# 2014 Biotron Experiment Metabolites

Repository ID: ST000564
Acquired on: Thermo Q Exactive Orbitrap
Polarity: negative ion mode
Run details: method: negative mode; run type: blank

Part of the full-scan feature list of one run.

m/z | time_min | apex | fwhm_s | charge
125.8997 | 0.12 | 3.2e4 | 4 | -
140.0352 | 0.12 | 3.0e4 | 9 | -
181.9000 | 0.12 | 2.6e4 | 4 | -
443.8303 | 0.12 | 2.2e4 | 13 | -
270.9136 | 0.12 | 1.8e4 | 4 | -
288.8059 | 0.12 | 1.8e4 | 3 | -
113.9807 | 0.12 | 1.6e4 | 4 | -
96.0087 | 0.13 | 5.7e4 | 18 | -
111.0086 | 0.13 | 4.5e4 | 13 | -
174.8648 | 0.13 | 4.0e4 | 7 | -
115.9908 | 0.13 | 3.9e4 | 9 | -
254.8529 | 0.13 | 2.4e4 | 6 | -
103.0034 | 0.13 | 2.3e4 | 8 | -
194.9465 | 0.13 | 2.1e4 | 10 | -
319.8891 | 0.13 | 1.9e4 | 5 | -
121.0407 | 0.13 | 1.8e4 | 3 | -
199.9399 | 0.13 | 1.7e4 | 2 | -
248.8868 | 0.13 | 8.1e4 | 17 | -
142.8965 | 0.13 | 3.3e4 | 5 | -
100.9048 | 0.13 | 3.1e4 | 4 | -
430.7708 | 0.13 | 2.4e4 | 4 | -
342.8524 | 0.13 | 2.3e4 | 4 | -
476.8288 | 0.13 | 2.1e4 | 2 | -
468.8160 | 0.13 | 2.1e4 | 8 | -
199.8991 | 0.13 | 2.0e4 | 6 | -
464.8012 | 0.13 | 1.9e4 | 6 | -
542.8214 | 0.13 | 1.9e4 | 4 | -
212.8815 | 0.14 | 2.6e4 | 5 | -
154.0508 | 0.14 | 1.9e4 | 4 | -
148.9388 | 0.14 | 2.9e4 | 20 | -
202.9609 | 0.14 | 2.3e4 | 5 | -
470.8161 | 0.14 | 2.2e4 | 9 | -
494.7893 | 0.14 | 2.2e4 | 2 | -
364.7839 | 0.14 | 2.1e4 | 3 | -
99.0196 | 0.14 | 2.1e4 | 6 | -
98.9065 | 0.15 | 6.8e4 | 5 | -
262.9112 | 0.15 | 5.3e4 | 14 | -
198.8946 | 0.15 | 4.5e4 | 10 | -
362.7838 | 0.15 | 4.2e4 | 3 | -
210.8836 | 0.15 | 3.8e4 | 7 | -
322.8867 | 0.15 | 3.4e4 | 13 | -
332.8274 | 0.15 | 2.8e4 | 7 | -
246.8636 | 0.15 | 2.6e4 | 3 | -
100.9037 | 0.15 | 2.4e4 | 4 | -
364.8060 | 0.15 | 2.1e4 | 1 | -
352.8281 | 0.15 | 2.0e4 | 7 | -
376.8162 | 0.15 | 1.8e4 | 4 | -
138.8602 | 0.16 | 7.4e4 | 16 | -
216.8530 | 0.16 | 7.0e4 | 6 | -
160.9178 | 0.16 | 4.7e4 | 30 | -
218.8535 | 0.16 | 2.8e4 | 3 | -
294.8303 | 0.16 | 2.7e4 | 6 | -
296.8191 | 0.16 | 2.7e4 | 5 | -
257.8564 | 0.16 | 2.1e4 | 6 | -
180.8810 | 0.16 | 1.8e4 | 13 | -
85.0037 | 0.16 | 1.7e5 | 13 | -
290.8539 | 0.16 | 1.1e5 | 6 | -
232.7634 | 0.16 | 6.9e4 | 9 | -
146.9610 | 0.16 | 6.7e4 | 5 | -
402.8296 | 0.16 | 3.3e4 | 12 | -
234.9025 | 0.16 | 2.5e4 | 20 | -
104.9287 | 0.16 | 2.5e4 | 8 | -
114.0025 | 0.16 | 2.3e4 | 5 | -
163.9414 | 0.16 | 2.2e4 | 5 | -
462.8044 | 0.16 | 2.0e4 | 9 | -
200.8901 | 0.16 | 1.8e4 | 6 | -
212.8952 | 0.16 | 1.8e4 | 10 | -
108.9354 | 0.16 | 1.6e4 | 11 | -
322.8977 | 0.17 | 1.1e5 | 30 | -
178.8152 | 0.17 | 7.3e4 | 18 | -
234.7610 | 0.17 | 4.7e4 | 14 | -
375.8433 | 0.17 | 4.3e4 | 12 | -
266.8818 | 0.17 | 2.1e4 | 10 | -
430.8614 | 0.17 | 1.7e4 | 13 | -
236.7587 | 0.17 | 1.6e4 | 7 | -
358.8409 | 0.17 | 5.8e4 | 19 | -
318.8689 | 0.17 | 4.0e4 | 15 | -
136.8944 | 0.17 | 3.8e4 | 19 | -
230.7662 | 0.17 | 3.8e4 | 16 | -
186.9174 | 0.17 | 2.8e4 | 20 | -
231.8943 | 0.17 | 2.7e4 | 19 | -
138.0309 | 0.17 | 2.4e4 | 7 | -
129.0194 | 0.17 | 2.1e4 | 13 | -
176.8171 | 0.18 | 4.4e4 | 14 | -
408.8416 | 0.18 | 2.3e4 | 7 | -
476.8292 | 0.18 | 1.6e4 | 3 | -
223.7980 | 0.18 | 2.1e4 | 7 | -
208.9167 | 0.18 | 1.9e4 | 5 | -
210.8975 | 0.19 | 3.0e4 | 7 | -
152.9254 | 0.19 | 2.4e4 | 14 | -
115.9206 | 0.19 | 2.2e4 | 8 | -
92.9744 | 0.19 | 2.0e4 | 22 | -
99.0083 | 0.20 | 6.6e4 | 33 | -
162.8390 | 0.20 | 1.1e5 | 13 | -
160.8418 | 0.20 | 1.1e5 | 17 | -
98.0243 | 0.20 | 8.2e4 | 21 | -
226.9273 | 0.20 | 6.7e4 | 33 | -
122.0248 | 0.20 | 3.8e4 | 17 | -
125.9004 | 0.20 | 3.2e4 | 9 | -
153.9466 | 0.20 | 2.0e4 | 9 | -
178.8838 | 0.21 | 5.5e4 | 28 | -
154.9282 | 0.21 | 3.9e4 | 36 | -
327.9057 | 0.21 | 2.7e4 | 27 | -
344.8795 | 0.22 | 6.1e4 | 36 | -
384.8615 | 0.22 | 3.0e4 | 21 | -
186.0017 | 0.22 | 1.8e4 | 6 | -
316.8740 | 0.22 | 4.7e4 | 33 | -
89.0239 | 0.23 | 8.5e4 | 183 | -
146.9610 | 0.23 | 7.6e4 | 7 | -
322.8717 | 0.23 | 2.2e4 | 10 | -
256.8998 | 0.24 | 8.9e4 | 37 | -
131.0349 | 0.24 | 1.6e4 | 6 | -
103.0146 | 0.24 | 4.0e4 | 21 | -
164.8359 | 0.24 | 3.1e4 | 14 | -
386.8570 | 0.24 | 2.6e4 | 33 | -
145.0506 | 0.24 | 1.6e4 | 4 | -
75.0081 | 0.25 | 8.1e4 | 26 | -
473.8348 | 0.25 | 1.6e4 | 2 | -
254.8846 | 0.25 | 4.9e4 | 34 | -
366.8614 | 0.25 | 2.2e4 | 23 | -
182.8999 | 0.26 | 2.1e4 | 36 | -
390.8741 | 0.27 | 2.6e4 | 27 | -
198.9176 | 0.28 | 1.7e4 | 12 | -
216.9284 | 0.28 | 1.7e4 | 10 | -
142.9749 | 0.32 | 2.3e4 | 16 | -
118.9925 | 0.33 | 2.5e4 | 37 | -
232.9742 | 0.34 | 1.9e4 | 22 | -
257.9193 | 0.35 | 2.1e4 | 4 | -
146.9610 | 0.36 | 7.7e4 | 5 | -
294.9148 | 0.36 | 1.7e4 | 11 | -
418.9023 | 0.36 | 2.0e4 | 12 | -
142.9466 | 0.37 | 1.7e4 | 17 | -
118.9985 | 0.38 | 4.3e4 | 35 | -
82.9713 | 0.39 | 2.1e4 | 4 | -
264.9084 | 0.40 | 1.8e4 | 9 | -
446.9055 | 0.40 | 2.2e4 | 3 | -
300.8899 | 0.40 | 1.9e4 | 4 | -
146.9610 | 0.41 | 7.5e4 | 3 | -
242.9058 | 0.41 | 1.7e4 | 22 | -
316.8962 | 0.42 | 2.2e4 | 29 | -
392.8745 | 0.43 | 2.2e4 | 11 | -
214.9105 | 0.43 | 1.7e4 | 7 | -
342.8717 | 0.43 | 1.7e4 | 6 | -
300.9017 | 0.44 | 1.9e4 | 21 | -
100.0037 | 0.45 | 1.2e5 | 18 | -
188.8877 | 0.45 | 1.8e4 | 3 | -
260.8731 | 0.45 | 1.7e4 | 26 | -
240.9284 | 0.45 | 5.1e4 | 26 | -
234.9117 | 0.45 | 1.7e4 | 9 | -
201.9683 | 0.46 | 2.7e4 | 22 | -
208.9167 | 0.46 | 1.6e4 | 3 | -
220.9235 | 0.47 | 1.9e4 | 13 | -
476.7749 | 0.47 | 1.7e4 | 2 | -
304.9142 | 0.47 | 4.4e4 | 29 | -
118.9268 | 0.48 | 7.1e4 | 27 | -
186.9648 | 0.48 | 4.2e4 | 34 | -
88.9785 | 0.48 | 1.8e4 | 18 | -
146.9610 | 0.49 | 8.9e4 | 4 | -
228.9598 | 0.49 | 5.1e4 | 29 | -
208.9467 | 0.49 | 4.3e4 | 31 | -
232.9143 | 0.49 | 3.8e4 | 14 | -
248.9091 | 0.49 | 3.5e4 | 28 | -
136.8943 | 0.49 | 2.8e4 | 7 | -
128.9805 | 0.49 | 2.6e4 | 10 | -
150.9628 | 0.49 | 2.4e4 | 20 | -
200.9132 | 0.49 | 1.9e4 | 31 | -
274.8855 | 0.49 | 1.7e4 | 3 | -
229.9158 | 0.49 | 5.5e4 | 33 | -
324.8870 | 0.50 | 3.9e4 | 31 | -
170.9442 | 0.50 | 1.6e4 | 10 | -
306.9255 | 0.52 | 6.2e4 | 29 | -
236.9293 | 0.52 | 2.0e4 | 3 | -
324.8978 | 0.52 | 1.9e4 | 11 | -
192.9082 | 0.52 | 1.6e4 | 12 | -
272.8897 | 0.52 | 2.3e4 | 3 | -
110.9698 | 0.53 | 1.4e5 | 43 | -
314.8739 | 0.53 | 1.6e4 | 3 | -
248.9184 | 0.54 | 4.9e4 | 35 | -
318.8293 | 0.54 | 2.1e4 | 10 | -
262.9354 | 0.55 | 3.9e4 | 23 | -
170.9415 | 0.56 | 1.4e5 | 36 | -
164.9272 | 0.56 | 1.1e5 | 35 | -
176.9359 | 0.56 | 9.0e4 | 38 | -
146.9610 | 0.56 | 9.0e4 | 4 | -
196.9406 | 0.56 | 9.0e4 | 36 | -
197.9398 | 0.56 | 7.6e4 | 36 | -
171.9103 | 0.56 | 6.7e4 | 33 | -
199.9356 | 0.56 | 6.1e4 | 33 | 1
162.8933 | 0.56 | 4.5e4 | 29 | -
178.9576 | 0.56 | 4.4e4 | 29 | -
190.9137 | 0.56 | 3.9e4 | 15 | -
173.9369 | 0.56 | 3.8e4 | 38 | -
136.8943 | 0.56 | 3.7e4 | 5 | -
202.9287 | 0.56 | 3.5e4 | 23 | -
227.9000 | 0.56 | 3.4e4 | 29 | -
154.9465 | 0.56 | 2.9e4 | 36 | -
172.9403 | 0.56 | 2.9e4 | 30 | -
160.8926 | 0.56 | 2.8e4 | 18 | -
146.9462 | 0.56 | 2.8e4 | 4 | -
236.8871 | 0.56 | 1.9e4 | 13 | -
202.9410 | 0.56 | 1.7e4 | 11 | -
202.9608 | 0.56 | 1.7e4 | 5 | -
218.9458 | 0.56 | 7.8e4 | 28 | -
100.9333 | 0.56 | 7.5e4 | 21 | -
246.8859 | 0.56 | 6.3e4 | 29 | -
152.9585 | 0.56 | 6.2e4 | 31 | -
166.9241 | 0.56 | 3.6e4 | 35 | -
170.9215 | 0.56 | 2.9e4 | 23 | -
204.9018 | 0.56 | 2.9e4 | 32 | -
159.8937 | 0.56 | 2.7e4 | 19 | -
178.9832 | 0.56 | 2.2e4 | 6 | -
220.9656 | 0.56 | 1.7e4 | 4 | -
90.9918 | 0.57 | 3.7e4 | 30 | -
176.9602 | 0.57 | 2.4e4 | 13 | -
158.9390 | 0.58 | 1.7e4 | 7 | -
188.9077 | 0.58 | 2.6e4 | 32 | -
147.9268 | 0.58 | 1.8e4 | 15 | -
317.8949 | 0.59 | 2.5e4 | 22 | -
154.9960 | 0.59 | 1.8e4 | 7 | -
328.8935 | 0.60 | 2.2e4 | 30 | -
310.8569 | 0.60 | 1.9e4 | 7 | -
134.0472 | 0.60 | 1.7e4 | 13 | -
297.9022 | 0.60 | 1.6e4 | 12 | -
118.9326 | 0.60 | 3.2e4 | 19 | -
174.9338 | 0.61 | 3.9e4 | 7 | -
146.9465 | 0.61 | 2.5e4 | 9 | -
372.9010 | 0.61 | 2.3e4 | 13 | -
146.9610 | 0.62 | 7.5e4 | 6 | -
174.8869 | 0.62 | 3.4e4 | 27 | -
268.8684 | 0.62 | 2.6e4 | 27 | -
200.9330 | 0.62 | 5.8e4 | 37 | -
222.9195 | 0.62 | 2.6e4 | 18 | -
274.8855 | 0.62 | 1.8e4 | 7 | -
144.9917 | 0.62 | 1.7e4 | 7 | -
184.9157 | 0.63 | 1.9e5 | 30 | -
156.8946 | 0.63 | 2.9e4 | 25 | -
256.8461 | 0.63 | 2.8e4 | 6 | -
224.8608 | 0.63 | 2.4e4 | 11 | -
228.9057 | 0.63 | 1.9e4 | 6 | -
164.8951 | 0.63 | 1.8e4 | 6 | -
426.8276 | 0.63 | 1.7e4 | 11 | -
75.0080 | 0.63 | 7.4e4 | 11 | -
129.9757 | 0.63 | 1.8e4 | 4 | -
163.9413 | 0.63 | 1.6e4 | 11 | -
185.9159 | 0.64 | 3.1e4 | 17 | -
136.8944 | 0.64 | 3.0e4 | 4 | -
257.9133 | 0.64 | 2.3e4 | 7 | -
322.9130 | 0.64 | 1.8e4 | 9 | -
114.9339 | 0.65 | 1.4e5 | 26 | -
285.9084 | 0.65 | 3.2e4 | 28 | -
261.8508 | 0.65 | 3.1e4 | 10 | -
190.8881 | 0.65 | 2.4e4 | 27 | -
128.9472 | 0.65 | 2.1e4 | 7 | -
329.8381 | 0.65 | 1.9e4 | 3 | -
165.8943 | 0.65 | 1.7e4 | 4 | -
163.8971 | 0.66 | 4.7e4 | 5 | -
171.9409 | 0.66 | 4.3e4 | 34 | -
145.9235 | 0.66 | 3.1e4 | 9 | -
134.8946 | 0.66 | 2.3e4 | 6 | -
147.9469 | 0.66 | 1.9e4 | 11 | -
189.8890 | 0.66 | 1.8e4 | 3 | -
184.8896 | 0.66 | 1.8e4 | 10 | -
238.8917 | 0.66 | 7.0e4 | 38 | -
119.9074 | 0.66 | 3.2e4 | 4 | -
355.8188 | 0.66 | 1.6e4 | 3 | -
118.9268 | 0.67 | 8.5e4 | 8 | -
205.8395 | 0.67 | 2.8e4 | 10 | -
275.9052 | 0.67 | 1.9e4 | 4 | -
114.9339 | 0.67 | 1.3e5 | 2 | -
156.9626 | 0.67 | 6.7e4 | 3 | -
230.9086 | 0.67 | 3.6e4 | 3 | -
362.9411 | 0.67 | 3.2e4 | 4 | -
232.9312 | 0.67 | 3.1e4 | 9 | -
262.9354 | 0.67 | 2.9e4 | 4 | -
210.9498 | 0.67 | 2.8e4 | 3 | -
290.9480 | 0.67 | 2.8e4 | 3 | -
440.8848 | 0.67 | 2.6e4 | 4 | -
216.9369 | 0.67 | 2.3e4 | 3 | -
300.9192 | 0.67 | 1.7e4 | 3 | -
294.9533 | 0.68 | 8.2e4 | 4 | -
304.9079 | 0.68 | 5.0e4 | 3 | 1
148.9495 | 0.68 | 5.0e4 | 3 | -
170.8330 | 0.68 | 3.8e4 | 2 | -
224.9503 | 0.68 | 3.1e4 | 3 | -
207.8367 | 0.68 | 2.8e4 | 8 | -
150.9468 | 0.68 | 2.3e4 | 3 | -
198.9222 | 0.68 | 2.3e4 | 3 | -
272.9590 | 0.68 | 1.8e4 | 2 | -
189.8704 | 0.68 | 1.8e4 | 2 | -
159.9790 | 0.68 | 1.4e5 | 3 | 1
215.8682 | 0.68 | 7.6e4 | 7 | -
130.9836 | 0.68 | 7.1e4 | 3 | -
225.8973 | 0.68 | 6.7e4 | 11 | -
288.9362 | 0.68 | 5.0e4 | 3 | -
217.8651 | 0.68 | 4.6e4 | 4 | -
102.9333 | 0.68 | 3.7e4 | 10 | -
125.8731 | 0.68 | 3.1e4 | 2 | -
154.9328 | 0.68 | 2.7e4 | 2 | -
180.8620 | 0.68 | 2.6e4 | 2 | -
168.8361 | 0.68 | 2.5e4 | 3 | -
187.8735 | 0.68 | 2.4e4 | 2 | -
227.8942 | 0.68 | 2.3e4 | 5 | -
178.8648 | 0.68 | 2.1e4 | 2 | -
268.9524 | 0.69 | 2.8e4 | 24 | -
136.8720 | 0.69 | 2.4e4 | 2 | -
356.9237 | 0.69 | 2.1e4 | 3 | -
101.9411 | 0.69 | 1.8e4 | 4 | -
446.9060 | 0.71 | 3.2e4 | 10 | -
123.9018 | 0.72 | 3.7e4 | 5 | -
112.9724 | 0.72 | 2.2e4 | 5 | -
186.9293 | 0.72 | 1.9e4 | 5 | -
166.9077 | 0.73 | 1.7e5 | 6 | -
384.9350 | 0.73 | 1.0e5 | 4 | -
312.9421 | 0.73 | 8.5e4 | 38 | -
224.9625 | 0.73 | 5.4e4 | 35 | -
452.9228 | 0.73 | 4.8e4 | 3 | -
314.9324 | 0.73 | 4.4e4 | 5 | -
462.8780 | 0.73 | 4.3e4 | 6 | -
424.9197 | 0.73 | 3.1e4 | 6 | -
520.9097 | 0.73 | 2.5e4 | 3 | -
290.9341 | 0.73 | 2.3e4 | 9 | -
168.9055 | 0.73 | 1.0e5 | 5 | -
246.9448 | 0.73 | 7.7e4 | 11 | -
223.7980 | 0.73 | 2.8e4 | 3 | -
224.9133 | 0.73 | 2.1e4 | 4 | -
221.8005 | 0.73 | 2.1e4 | 3 | -
225.7959 | 0.73 | 1.7e4 | 2 | -
170.9029 | 0.74 | 2.8e4 | 5 | -
112.9823 | 0.74 | 2.7e4 | 8 | -
184.9189 | 0.74 | 2.2e4 | 2 | -
128.9596 | 0.74 | 1.7e4 | 5 | -
125.9003 | 0.74 | 1.7e4 | 1 | -
249.9638 | 0.74 | 2.7e4 | 4 | -
118.9265 | 0.75 | 3.1e4 | 2 | -
220.9391 | 0.76 | 1.7e5 | 6 | 1
100.0037 | 0.76 | 8.6e4 | 38 | -
84.9902 | 0.77 | 5.4e4 | 42 | -
179.0559 | 0.77 | 1.6e4 | 17 | -
150.9825 | 0.78 | 2.3e4 | 2 | -
256.9549 | 0.78 | 1.6e4 | 2 | -
141.0193 | 0.79 | 1.6e4 | 6 | -
204.9936 | 0.81 | 9.3e4 | 3 | -
105.0170 | 0.81 | 8.6e4 | 3 | -
204.0173 | 0.81 | 8.3e4 | 2 | -
202.9976 | 0.81 | 8.2e4 | 2 | -
160.9352 | 0.81 | 8.1e4 | 3 | 1
202.0016 | 0.81 | 6.9e4 | 2 | -
153.0155 | 0.81 | 6.4e4 | 3 | 1
203.9972 | 0.81 | 5.8e4 | 3 | -
151.0227 | 0.81 | 5.1e4 | 2 | -
177.0017 | 0.81 | 3.7e4 | 3 | -
222.0253 | 0.81 | 3.4e4 | 3 | -
177.0218 | 0.81 | 2.8e4 | 2 | -
227.9000 | 0.81 | 2.7e4 | 7 | -
150.0234 | 0.81 | 1.9e4 | 2 | -
186.9173 | 0.81 | 1.8e4 | 6 | -
143.9328 | 0.81 | 1.8e4 | 3 | -
133.0092 | 0.81 | 1.8e4 | 2 | -
349.8663 | 0.81 | 1.7e4 | 8 | -
179.0144 | 0.81 | 1.7e5 | 3 | -
178.0184 | 0.81 | 1.2e5 | 3 | -
205.0138 | 0.81 | 1.0e5 | 2 | -
336.8579 | 0.81 | 6.8e4 | 62 | -
322.8976 | 0.81 | 5.9e4 | 6 | -
196.9853 | 0.81 | 5.4e4 | 3 | -
104.0205 | 0.81 | 4.8e4 | 3 | -
132.9950 | 0.81 | 4.5e4 | 4 | -
223.0214 | 0.81 | 4.1e4 | 2 | -
162.8391 | 0.81 | 3.0e4 | 6 | -
129.9757 | 0.81 | 3.0e4 | 9 | -
109.0084 | 0.81 | 2.5e4 | 4 | -
159.9392 | 0.81 | 2.1e4 | 3 | -
150.0262 | 0.81 | 1.7e4 | 2 | -
197.0223 | 0.81 | 1.7e4 | 2 | -
152.0191 | 0.82 | 4.0e4 | 3 | -
170.9861 | 0.82 | 2.7e4 | 3 | -
232.9314 | 0.82 | 2.5e4 | 11 | -
203.0212 | 0.82 | 2.1e4 | 2 | -
203.9832 | 0.82 | 2.0e4 | 3 | -
234.9025 | 0.82 | 1.7e4 | 5 | -
114.9843 | 0.82 | 1.6e4 | 4 | -
151.0196 | 0.82 | 1.6e4 | 3 | -
204.9798 | 0.82 | 7.8e4 | 5 | -
306.9255 | 0.82 | 4.9e4 | 7 | -
152.9585 | 0.82 | 3.6e4 | 7 | -
134.9906 | 0.82 | 3.5e4 | 5 | -
228.9597 | 0.82 | 3.5e4 | 7 | -
190.9136 | 0.82 | 3.0e4 | 3 | -
160.9178 | 0.82 | 2.4e4 | 5 | -
186.9648 | 0.82 | 2.3e4 | 7 | -
181.0102 | 0.82 | 2.3e4 | 4 | -
176.0053 | 0.82 | 2.0e4 | 3 | -
207.9185 | 0.82 | 1.6e4 | 3 | -
232.9024 | 0.83 | 1.1e5 | 7 | -
146.9610 | 0.83 | 1.1e5 | 10 | -
118.9268 | 0.83 | 5.7e4 | 5 | -
102.9332 | 0.83 | 4.8e4 | 6 | -
232.9742 | 0.83 | 4.2e4 | 5 | -
160.8418 | 0.83 | 3.5e4 | 4 | -
176.9601 | 0.83 | 3.3e4 | 27 | -
